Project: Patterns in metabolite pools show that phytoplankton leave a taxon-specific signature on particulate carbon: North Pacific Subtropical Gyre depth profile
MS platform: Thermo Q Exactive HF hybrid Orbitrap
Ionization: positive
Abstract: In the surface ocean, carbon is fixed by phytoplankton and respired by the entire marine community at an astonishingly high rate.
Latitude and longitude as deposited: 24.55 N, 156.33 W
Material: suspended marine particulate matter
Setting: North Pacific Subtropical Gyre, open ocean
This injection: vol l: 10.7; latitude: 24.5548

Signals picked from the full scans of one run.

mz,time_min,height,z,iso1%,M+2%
244.024,0.61,9.0e6,1,10,11
151.511,0.61,5.1e6,2,25,-
169.991,0.61,4.1e6,-,-,-
141.489,0.61,3.6e6,-,-,-
218.975,0.61,3.4e6,-,-,-
195.040,0.61,3.1e6,2,21,-
177.016,0.61,2.7e6,2,23,-
116.002,0.61,2.3e6,-,-,-
312.931,0.61,2.1e6,2,34,-
245.972,0.61,2.1e6,-,-,-
302.453,0.61,2.0e6,2,51,-
190.505,0.61,1.8e6,-,-,-
224.460,0.61,1.8e6,-,-,-
104.031,0.61,1.7e6,-,-,-
243.483,0.61,1.6e6,-,-,-
203.998,0.61,1.6e6,-,-,-
311.458,0.61,1.6e6,-,-,-
152.510,0.61,1.6e6,-,-,-
130.998,0.61,1.5e6,-,-,-
326.454,0.61,1.4e6,-,-,-
431.936,0.61,1.3e6,1,38,48
313.947,0.61,1.3e6,2,37,-
158.483,0.61,1.3e6,-,-,-
140.003,0.61,1.3e6,-,-,-
290.945,0.61,1.2e6,2,44,-
102.533,0.61,1.2e6,-,-,-
156.011,0.61,1.2e6,-,-,-
147.992,0.61,1.2e6,-,-,-
278.027,0.61,1.1e6,-,-,-
393.413,0.61,1.0e6,-,-,-
337.930,0.61,1.0e6,3,56,-
337.264,0.61,9.7e5,3,82,-
447.914,0.61,9.3e5,-,-,-
436.915,0.61,9.3e5,1,40,48
239.034,0.61,8.9e5,-,-,-
378.434,0.61,8.5e5,-,-,-
243.501,0.61,8.4e5,-,-,-
99.532,0.61,8.2e5,-,-,-
178.015,0.61,8.0e5,-,-,-
172.006,0.61,8.0e5,-,-,-
129.981,0.61,7.9e5,-,-,-
312.456,0.61,7.8e5,-,-,-
446.391,0.61,7.7e5,-,-,-
128.020,0.61,1.1e8,1,3,14
167.013,0.61,4.5e7,1,5,-
192.062,0.61,3.2e7,1,6,12
146.030,0.61,2.7e7,1,12,14
169.046,0.61,2.1e7,1,12,14
143.997,0.61,1.9e7,-,-,-
129.020,0.61,1.3e7,1,7,-
197.041,0.61,8.9e6,-,-,-
156.014,0.61,7.4e6,-,-,-
105.004,0.61,7.0e6,-,-,-
221.008,0.61,4.4e6,1,10,17
208.040,0.61,4.3e6,-,-,-
193.063,0.61,3.5e6,-,-,-
159.500,0.61,3.1e6,-,-,-
323.092,0.61,2.2e6,-,-,-
197.992,0.61,2.2e6,-,-,-
231.108,0.61,1.9e6,-,-,-
260.002,0.61,1.8e6,-,-,-
332.955,0.61,1.7e6,-,-,-
293.962,0.61,1.4e6,-,-,-
102.971,0.61,9.8e5,-,-,-
307.432,0.61,8.6e5,-,-,-
327.977,0.61,8.0e5,-,-,-
175.027,0.62,9.8e6,-,-,-
171.008,0.62,6.8e6,-,-,-
183.532,0.62,3.0e6,-,-,-
250.473,0.62,2.2e6,-,-,-
245.474,0.62,2.0e6,-,-,-
185.005,0.62,1.3e6,-,-,-
252.962,0.62,1.2e6,-,-,-
385.424,0.62,1.2e6,-,-,-
233.466,0.62,1.2e6,-,-,-
333.444,0.62,1.1e6,-,-,-
386.422,0.62,8.7e5,-,-,-
183.018,0.62,8.2e5,-,-,-
245.990,0.62,1.3e6,-,-,-
265.487,0.62,1.2e6,-,-,-
368.940,0.62,1.0e6,-,-,-
185.115,0.63,1.9e6,-,-,-
236.072,0.63,1.3e6,-,-,-
224.979,0.63,8.5e5,-,-,-
229.958,0.63,6.4e6,1,10,10
164.921,0.63,4.8e6,-,-,-
245.936,0.63,2.5e6,-,-,-
142.939,0.63,2.4e6,-,-,-
390.922,0.63,1.4e6,-,-,-
256.821,0.72,6.5e6,-,-,-
254.824,0.72,4.9e6,-,-,-
196.865,0.72,3.9e6,-,-,-
198.862,0.72,3.7e6,-,-,-
314.780,0.72,3.6e6,-,-,-
258.818,0.72,2.9e6,-,-,-
316.777,0.72,2.3e6,-,-,-
312.783,0.72,2.2e6,-,-,-
372.738,0.72,2.1e6,-,-,-
374.735,0.72,1.6e6,-,-,-
302.814,0.72,1.4e6,-,-,-
